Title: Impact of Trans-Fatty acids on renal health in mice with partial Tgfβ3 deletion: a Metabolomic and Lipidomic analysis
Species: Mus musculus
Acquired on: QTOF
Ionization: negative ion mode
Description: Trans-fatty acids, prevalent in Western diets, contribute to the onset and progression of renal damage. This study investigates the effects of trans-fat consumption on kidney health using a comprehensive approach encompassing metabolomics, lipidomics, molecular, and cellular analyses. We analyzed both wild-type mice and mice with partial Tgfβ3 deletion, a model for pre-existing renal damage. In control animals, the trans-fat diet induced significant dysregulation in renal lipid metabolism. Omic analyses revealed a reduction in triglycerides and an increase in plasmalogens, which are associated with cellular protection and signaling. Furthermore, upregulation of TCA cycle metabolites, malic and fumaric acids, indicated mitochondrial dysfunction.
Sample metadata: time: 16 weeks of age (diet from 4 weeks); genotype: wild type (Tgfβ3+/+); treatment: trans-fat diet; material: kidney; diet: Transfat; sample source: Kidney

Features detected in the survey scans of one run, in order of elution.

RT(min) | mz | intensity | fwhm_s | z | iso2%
24.66 | 134.960 | 8.6e2 | 24 | - | -
24.68 | 327.183 | 9.2e2 | 39 | - | -
24.70 | 270.980 | 9.5e2 | 86 | - | -
24.71 | 604.982 | 8.5e2 | 20 | - | -
24.76 | 296.990 | 9.8e2 | 29 | - | -
24.76 | 375.950 | 9.5e2 | 9 | - | -
24.76 | 488.828 | 9.3e2 | 15 | - | -
24.76 | 643.849 | 8.6e2 | 23 | - | -
24.78 | 236.927 | 8.7e2 | 6 | - | -
24.80 | 160.985 | 2.4e3 | 7 | - | -
24.80 | 1194.922 | 9.3e2 | 25 | - | -
24.81 | 974.936 | 1.5e3 | 717 | - | -
24.81 | 254.929 | 1.2e3 | 49 | - | -
24.81 | 546.976 | 8.5e2 | 5 | - | -
24.83 | 180.905 | 1.8e3 | 8 | - | -
24.85 | 374.988 | 8.8e2 | 8 | - | -
24.85 | 213.015 | 8.6e2 | 10 | - | -
24.86 | 257.919 | 1.0e3 | 82 | - | -
24.86 | 371.901 | 9.6e2 | 32 | - | -
24.86 | 412.979 | 9.5e2 | 8 | - | -
24.86 | 222.949 | 9.4e2 | 33 | - | -
24.88 | 640.967 | 8.9e2 | 28 | - | -
24.88 | 397.228 | 8.7e2 | 18 | - | -
24.90 | 1074.929 | 9.5e2 | 388 | - | -
24.91 | 180.900 | 1.8e3 | 8 | - | -
24.93 | 99.945 | 1.6e3 | 51 | - | -
24.93 | 878.948 | 1.0e3 | 198 | - | -
24.93 | 308.909 | 8.7e2 | 5 | - | -
24.95 | 1122.925 | 8.4e2 | 28 | - | -
24.96 | 180.915 | 1.2e3 | 8 | - | -
24.96 | 131.996 | 8.7e2 | 39 | - | -
24.98 | 291.884 | 8.5e2 | 15 | - | -
25.00 | 596.976 | 8.3e2 | 31 | - | -
25.01 | 375.844 | 8.9e2 | 24 | - | -
25.06 | 104.956 | 1.1e3 | 10 | - | -
25.06 | 147.011 | 9.3e2 | 23 | - | -
25.06 | 299.933 | 8.5e2 | 7 | - | -
25.08 | 322.891 | 1.1e3 | 8 | - | -
25.11 | 640.966 | 8.3e2 | 9 | - | -
25.13 | 293.987 | 8.6e2 | 137 | - | -
25.15 | 180.905 | 1.7e3 | 14 | - | -
25.15 | 170.871 | 8.4e2 | 21 | - | -
25.16 | 213.915 | 9.2e2 | 35 | - | -
25.18 | 173.871 | 1.2e3 | 675 | - | -
25.18 | 144.959 | 1.2e3 | 16 | - | -
25.18 | 94.920 | 1.1e3 | 82 | - | -
25.18 | 270.981 | 1.0e3 | 4 | - | -
25.18 | 734.825 | 9.8e2 | 156 | - | -
25.20 | 204.955 | 1.5e3 | 78 | - | -
25.20 | 240.062 | 8.8e2 | 21 | - | -
25.20 | 1026.942 | 8.7e2 | 58 | - | -
25.20 | 57.962 | 8.4e2 | 15 | - | -
25.21 | 1072.928 | 1.1e3 | 663 | - | -
25.21 | 137.900 | 9.4e2 | 74 | - | -
25.23 | 412.979 | 8.5e2 | 10 | - | -
25.25 | 426.969 | 1.9e3 | 324 | - | -
25.26 | 371.901 | 1.0e3 | 65 | - | -
25.26 | 152.903 | 9.8e2 | 16 | - | -
25.26 | 308.910 | 8.4e2 | 24 | - | -
25.28 | 163.978 | 9.4e2 | 8 | - | -
25.28 | 119.946 | 9.2e2 | 31 | - | -
25.28 | 227.968 | 9.2e2 | 28 | - | -
25.28 | 789.948 | 8.7e2 | 15 | - | -
25.30 | 163.925 | 1.3e3 | 72 | - | -
25.30 | 238.933 | 9.0e2 | 10 | - | -
25.31 | 180.910 | 1.2e3 | 5 | - | -
25.31 | 801.959 | 8.7e2 | 39 | - | -
25.33 | 839.944 | 8.8e2 | 62 | - | -
25.33 | 751.962 | 8.5e2 | 44 | - | -
25.35 | 217.952 | 9.5e2 | 44 | - | -
25.36 | 942.942 | 9.6e2 | 55 | - | -
25.38 | 846.956 | 1.9e3 | 643 | - | -
25.38 | 95.953 | 9.7e2 | 46 | - | -
25.38 | 296.989 | 8.9e2 | 14 | - | -
25.38 | 770.959 | 8.6e2 | 17 | - | -
25.40 | 198.940 | 1.6e3 | 243 | - | -
25.40 | 235.999 | 1.4e3 | 545 | - | -
25.40 | 308.909 | 1.0e3 | 82 | - | -
25.40 | 143.937 | 9.3e2 | 32 | - | -
25.41 | 254.931 | 1.2e3 | 14 | - | -
25.41 | 372.974 | 9.0e2 | 61 | - | -
25.43 | 373.954 | 1.1e3 | 14 | - | -
25.43 | 424.911 | 9.6e2 | 43 | - | -
25.43 | 458.001 | 9.4e2 | 18 | - | -
25.45 | 374.987 | 1.1e3 | 84 | - | -
25.46 | 93.035 | 1.0e3 | 84 | - | -
25.46 | 270.980 | 9.9e2 | 24 | - | -
25.46 | 119.946 | 9.0e2 | 36 | - | -
25.48 | 138.907 | 1.1e3 | 147 | - | -
25.48 | 188.932 | 1.1e3 | 12 | - | -
25.48 | 174.908 | 1.0e3 | 10 | - | -
25.48 | 262.912 | 9.2e2 | 31 | - | -
25.48 | 225.898 | 9.2e2 | 72 | - | -
25.48 | 151.896 | 9.0e2 | 19 | - | -
25.48 | 57.962 | 8.8e2 | 29 | - | -
25.48 | 640.966 | 8.5e2 | 16 | - | -
25.50 | 196.920 | 1.5e3 | 184 | - | -
25.50 | 174.997 | 1.0e3 | 50 | - | -
25.51 | 154.992 | 1.2e3 | 84 | - | -
25.51 | 131.969 | 1.1e3 | 45 | - | -
